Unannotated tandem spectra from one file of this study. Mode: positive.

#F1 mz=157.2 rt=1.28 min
strong (>30%): 71.8 74.9 110.8 112.9 128.9 146.8
medium (5-30%): 56.8 70.8 73.9 85.0 89.0 98.8 111.9 115.9 130.0 130.8 139.0 139.9
weak (<5%): 96.8 97.9 127.3 136.0

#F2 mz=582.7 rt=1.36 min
strong (>30%): 453.2 563.3
medium (5-30%): 425.1 564.3
weak (<5%): 298.1 324.1

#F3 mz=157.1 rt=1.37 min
strong (>30%): 71.8 74.8 110.8 111.8 112.8 128.8 146.8
medium (5-30%): 56.8 70.7 73.8 84.9 88.9 127.5 129.8 130.8 138.8
weak (<5%): 96.8 97.7 98.9 121.0

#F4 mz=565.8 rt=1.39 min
strong (>30%): 547.4
medium (5-30%): 280.1 308.1 409.2 437.2 548.3
weak (<5%): 478.3 546.7

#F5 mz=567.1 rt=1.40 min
strong (>30%): 548.3
medium (5-30%): 280.1 281.1 308.1 309.2 438.2
weak (<5%): 410.3 437.3 479.3 549.3

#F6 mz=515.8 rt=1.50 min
strong (>30%): 240.1 276.1 497.2
medium (5-30%): 258.1 345.2 434.1 469.2 487.2
weak (<5%): 387.2

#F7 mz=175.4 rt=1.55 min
strong (>30%): 84.7 128.8 146.8 157.0
medium (5-30%): 59.8 129.8 147.9 158.1 164.7
weak (<5%): 115.9

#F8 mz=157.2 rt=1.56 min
strong (>30%): 71.8 74.8 110.8 111.8 112.9 128.8 146.7
medium (5-30%): 56.8 70.7 73.8 84.9 88.9 97.9 98.9 127.2 129.9 130.9 138.9
weak (<5%): 96.8 115.8 128.0 135.9 149.1

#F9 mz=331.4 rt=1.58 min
strong (>30%): 288.1 313.1 314.2 315.2 322.5
medium (5-30%): 185.0 186.8 202.1 211.1 241.0 247.0 255.7 275.1 281.6 286.1 286.9 301.3 309.6 312.0 316.2 321.7 323.6
weak (<5%): 324.9

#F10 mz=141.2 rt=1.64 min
strong (>30%): 73.8 74.8
medium (5-30%): 96.8 98.9 114.9 122.8
weak (<5%): 95.9 112.9 131.0

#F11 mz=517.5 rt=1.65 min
strong (>30%): 240.1 241.1 498.2 499.2
medium (5-30%): 258.1 276.2 277.2 345.3 346.2 357.2 387.1 388.1 389.3 435.2 470.3 472.2 486.2 488.3 493.7 500.2 507.5
weak (<5%): 401.1 415.4 473.3 477.5 480.3 481.3 501.2

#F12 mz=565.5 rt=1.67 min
strong (>30%): 546.4 547.3
medium (5-30%): 280.1 306.2 307.1 308.1 409.2 436.3 437.2
weak (<5%): 281.1 410.2 435.2 478.4

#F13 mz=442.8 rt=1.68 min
strong (>30%): 425.3
medium (5-30%): 247.0 264.1 269.3 280.3 281.2 295.1 348.1 353.2 358.3 359.0 361.1 362.3 367.5 370.1 371.2 386.1 399.2 400.6 405.9 406.9 415.2 424.0 424.8 426.3 428.2 432.6 433.5

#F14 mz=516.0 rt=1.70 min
strong (>30%): 240.1 497.3
medium (5-30%): 241.1 258.1 276.0 345.0 387.1 469.2 487.2 498.3

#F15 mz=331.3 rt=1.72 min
strong (>30%): 286.1 287.1 288.2 313.2 314.2
medium (5-30%): 175.2 211.1 255.7 274.1 294.9 295.8 315.3 316.0 321.8 322.6 323.3 324.2
weak (<5%): 238.3 258.9 264.3 303.3

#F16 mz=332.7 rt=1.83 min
strong (>30%): 204.0 314.0 315.1 323.2
medium (5-30%): 217.9 231.1 255.6 272.2 276.1 286.1 287.1 288.1 289.3 296.1 296.6 297.2 302.7 304.3 305.2 310.9 317.1 324.9
weak (<5%): 185.0 235.0 242.1 247.3 249.1 284.2

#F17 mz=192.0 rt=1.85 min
strong (>30%): 164.1 173.5 174.1
medium (5-30%): 146.0 148.0 161.0 169.8 175.1 178.4 182.3
weak (<5%): 179.3

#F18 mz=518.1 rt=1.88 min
strong (>30%): 389.2 499.3
medium (5-30%): 220.0 240.1 241.1 242.1 282.2 290.2 343.1 347.2 388.2 399.7 403.3 406.5 428.0 473.3 474.6 488.0 488.9 491.1 500.2 502.5 508.6
weak (<5%): 276.3 352.2 427.3 445.5 476.1

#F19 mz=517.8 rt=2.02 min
strong (>30%): 240.3 241.1 428.3 499.2 500.3
medium (5-30%): 242.3 290.0 347.1 353.7 356.1 389.1 391.3 402.0 412.3 427.3 434.8 435.8 439.4 459.6 460.2 461.2 473.3 474.2 495.4 507.7 508.2
weak (<5%): 390.3 504.8

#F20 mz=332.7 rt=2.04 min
strong (>30%): 314.0 315.1
medium (5-30%): 129.1 175.1 204.0 212.1 217.9 231.2 240.2 268.2 271.1 281.8 286.1 287.1 288.4 296.2 304.2 316.2 316.7 317.4 323.1 324.2 328.2
weak (<5%): 195.2 221.9 302.0 306.1 333.0

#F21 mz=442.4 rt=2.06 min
strong (>30%): 325.3 359.0 386.0 406.7 424.2
medium (5-30%): 240.1 269.1 295.4 314.3 318.1 324.3 326.3 339.9 343.1 344.2 348.7 351.3 361.0 370.1 372.1 374.3 377.9 383.1 407.2 425.1 427.7 432.6 433.2

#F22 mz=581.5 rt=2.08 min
strong (>30%): 453.2 562.3 563.3
medium (5-30%): 324.1 425.1 426.1 451.2 452.1
weak (<5%): 298.3 427.2 545.1

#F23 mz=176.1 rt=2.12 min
strong (>30%): 130.0 147.9 158.0
medium (5-30%): 84.7 116.0 132.0 155.1 159.0 167.1
weak (<5%): 117.0 131.0

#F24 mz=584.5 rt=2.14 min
strong (>30%): 537.1 538.2 565.3
medium (5-30%): 421.3 455.4 482.5 507.3 508.2 525.3 539.3 540.0 554.4 556.3 566.4 574.7
weak (<5%): 252.0 297.2 308.1 379.0 409.9 464.5 468.6 486.2 512.1 524.0 553.3 555.3

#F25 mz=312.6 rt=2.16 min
strong (>30%): 240.1 254.2 255.1 256.2 295.2 297.2
medium (5-30%): 112.0 135.0 136.1 149.1 150.1 150.9 162.1 212.1 241.9 243.0 253.2 258.1 268.2 269.2 283.4 284.1 285.1 286.9 294.2 296.1 302.6 306.6

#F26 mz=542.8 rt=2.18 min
strong (>30%): 240.0 524.2 532.8
medium (5-30%): 241.0 258.4 259.2 266.2 267.1 277.2 284.2 285.1 345.2 346.2 347.0 380.2 381.1 427.0 452.3 466.9 496.0 497.4 498.5 506.1 512.4 514.3 525.3 527.4 533.4

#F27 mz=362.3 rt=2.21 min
strong (>30%): 272.0 280.9 332.4 344.1 353.0
medium (5-30%): 128.9 130.0 158.1 161.6 169.2 197.1 230.1 234.8 245.9 249.0 250.0 279.8 281.5 286.3 290.2 300.5 303.0 326.1 330.3 343.1 345.1 352.2 355.4

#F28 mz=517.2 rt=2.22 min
strong (>30%): 240.1 241.1 498.3
medium (5-30%): 258.0 259.1 276.1 277.1 345.1 346.1 387.3 388.2 435.1 470.2 488.2 499.2
weak (<5%): 411.3 497.7

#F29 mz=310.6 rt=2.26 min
strong (>30%): 253.1 254.1 295.1
medium (5-30%): 133.9 135.0 149.0 150.0 160.9 162.0 163.0 252.0 255.0 267.1 292.1 293.1 296.1
weak (<5%): 266.1 268.1 281.1 282.1 294.2

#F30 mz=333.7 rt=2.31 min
strong (>30%): 315.1 316.1
medium (5-30%): 130.0 157.9 190.0 205.1 230.0 237.8 243.2 264.1 282.0 283.0 288.2 297.1 304.9 306.2 324.7
weak (<5%): 154.5 194.2 218.1 219.0 225.1 236.2 273.3 277.3 290.1 299.3 325.8

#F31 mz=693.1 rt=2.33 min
strong (>30%): 434.5 529.6 602.0 610.9 632.3 649.3 673.4 674.3 675.5
medium (5-30%): 353.4 377.2 395.3 429.1 436.4 510.0 511.2 512.3 520.7 530.3 577.5 585.4 610.3 624.1 648.3 662.2 666.5 676.2 682.7

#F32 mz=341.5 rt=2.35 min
strong (>30%): 309.2 323.1 324.2 326.1
medium (5-30%): 161.0 162.0 242.2 254.2 255.2 269.1 270.1 271.2 284.1 295.2 296.2 297.1 298.3 304.7 310.3 311.2 313.2 325.0 331.6
weak (<5%): 114.9 305.4 308.2 314.0 332.2

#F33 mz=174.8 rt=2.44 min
strong (>30%): 84.7 128.8 146.8 156.9
medium (5-30%): 59.9 115.8 129.9 156.1 158.0 164.8
weak (<5%): 56.8

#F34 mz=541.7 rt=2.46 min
strong (>30%): 240.1 266.1 523.2
medium (5-30%): 258.1 276.1 284.1 302.2 345.1 413.1 494.8 495.4 508.4 515.1 515.9 531.9
weak (<5%): 268.2 309.2 479.1 496.2 497.7 505.5 506.4 507.4 511.2 513.4 524.1 525.8

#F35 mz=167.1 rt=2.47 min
strong (>30%): 120.9 149.0
medium (5-30%): 126.0 139.1 150.1
weak (<5%): 160.9 162.0

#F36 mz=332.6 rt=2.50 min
strong (>30%): 314.0 315.2
medium (5-30%): 130.0 175.1 203.0 204.1 230.1 242.2 256.0 259.3 260.1 261.1 272.1 288.1 295.8 297.1 303.3 304.1 305.2 317.2 323.3 324.2 324.8
weak (<5%): 277.8 284.4 286.1 289.9 322.6

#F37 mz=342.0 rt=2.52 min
strong (>30%): 298.1 309.1 323.2 324.2 326.2
medium (5-30%): 160.8 161.9 241.0 242.0 255.0 264.2 269.2 270.1 295.1 296.1 297.1 308.2 310.1 311.2 313.0 325.2 332.1
weak (<5%): 176.2 251.1 254.2 304.8 306.0 327.3

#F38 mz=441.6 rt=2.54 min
strong (>30%): 356.2 360.1 405.0 422.8 423.4 424.3 432.0 432.8
medium (5-30%): 230.2 279.0 303.0 311.1 312.9 314.1 324.2 327.2 329.1 369.2 383.9 385.3 385.9 390.6 397.7 410.6 413.1 416.9 419.2 425.0

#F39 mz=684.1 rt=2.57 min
strong (>30%): 602.4 653.2 665.2 666.4
medium (5-30%): 425.5 426.5 494.2 525.0 539.5 545.6 556.1 563.2 565.2 580.5 585.4 593.3 603.5 611.4 619.9 635.2 636.9 639.4 647.1 654.0 665.8 669.0 674.4
weak (<5%): 595.4

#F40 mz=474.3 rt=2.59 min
strong (>30%): 458.3 459.2
medium (5-30%): 322.2 387.2 401.3 402.3 441.3 442.3 443.4 456.2
weak (<5%): 323.2

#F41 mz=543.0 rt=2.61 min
strong (>30%): 240.2 524.3
medium (5-30%): 241.0 266.2 267.1 268.1 276.1 277.1 285.1 345.2 346.2 347.1 371.4 381.1 413.8 414.9 441.0 452.1 471.5 498.4 512.5 513.5 514.3 519.9 525.3 526.7 532.7 533.4

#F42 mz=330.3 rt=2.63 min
strong (>30%): 312.1 313.1 315.1
medium (5-30%): 201.0 217.1 257.8 259.3 263.1 273.3 274.3 277.9 284.0 286.2 294.1 302.2 316.0 316.7 320.8 321.8 322.8 323.5
weak (<5%): 240.0 271.2 285.6 288.2 289.1 294.7 301.2

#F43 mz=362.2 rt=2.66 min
strong (>30%): 343.2 344.2 352.1 352.7
medium (5-30%): 129.0 185.0 231.1 237.2 244.1 246.2 250.1 272.2 275.2 280.1 280.9 285.7 286.4 307.2 317.1 319.2 323.2 326.2 331.1 332.2 345.2 346.2 347.2 357.4

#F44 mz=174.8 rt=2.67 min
strong (>30%): 84.7 128.9 146.8 156.0 156.9
medium (5-30%): 59.9 115.9 129.8 138.0 138.9 158.0 164.7
weak (<5%): 56.8 95.0 165.6

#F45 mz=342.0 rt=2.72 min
strong (>30%): 298.2 309.2 323.1 324.2 326.2
medium (5-30%): 161.0 162.0 242.1 255.2 264.1 269.1 270.1 271.2 296.2 297.1 308.2 310.3 311.3 325.2 332.4
weak (<5%): 241.1 252.2 285.9 295.1 304.7 312.9 313.5 327.1

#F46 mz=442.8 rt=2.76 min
strong (>30%): 425.2
medium (5-30%): 247.2 280.3 281.4 323.1 353.2 358.3 359.1 362.2 399.2 408.5 413.2 424.1 426.2 433.8 434.4
weak (<5%): 312.4 324.8 328.3 337.3 354.2 361.6 383.1 385.5 389.1 396.2 411.2 433.2

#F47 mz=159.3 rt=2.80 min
strong (>30%): 98.9 99.8 113.0 130.8 131.9 140.8
medium (5-30%): 86.8 90.8 94.8 112.0 114.0 114.9 117.0 117.9 129.9 141.9 148.8 158.9
weak (<5%): 74.9 116.0 142.9 150.0

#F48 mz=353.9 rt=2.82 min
strong (>30%): 338.2
medium (5-30%): 253.0 272.0 321.1 335.1 336.3 337.3 344.0
weak (<5%): 254.1 263.0

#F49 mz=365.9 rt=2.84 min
strong (>30%): 203.0 347.0
medium (5-30%): 275.0 305.1 348.0
weak (<5%): 203.9 306.0 335.0

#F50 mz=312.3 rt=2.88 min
strong (>30%): 240.2 254.0 255.0 294.1 297.2
medium (5-30%): 112.0 134.0 135.0 142.0 149.1 150.0 163.3 164.0 209.0 212.0 222.4 250.2 253.3 256.1 258.2 268.2 275.6 284.0 284.9 285.9 296.2
weak (<5%): 236.3 303.7

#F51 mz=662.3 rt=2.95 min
strong (>30%): 643.2 644.3
medium (5-30%): 348.2 434.3 500.4 533.0 617.1 618.4 625.4 630.5 631.4 632.2 645.3 653.4
weak (<5%): 437.4 489.4 492.7 510.3 516.3 548.6 550.5 572.5 596.1 620.5 626.9 633.8 638.4

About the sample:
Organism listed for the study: Data from multiple bacteria
Mass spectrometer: LTQ FT
Preparation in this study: Direct infusion of bacterial extracts or nanoDESI-MS/MS sampling from agar cultures on LTQ FT instrument.
Sample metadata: method: direct infusion of extract, LTQ FT
Dataset: Molecular networking as a dereplication strategy -Figure 4
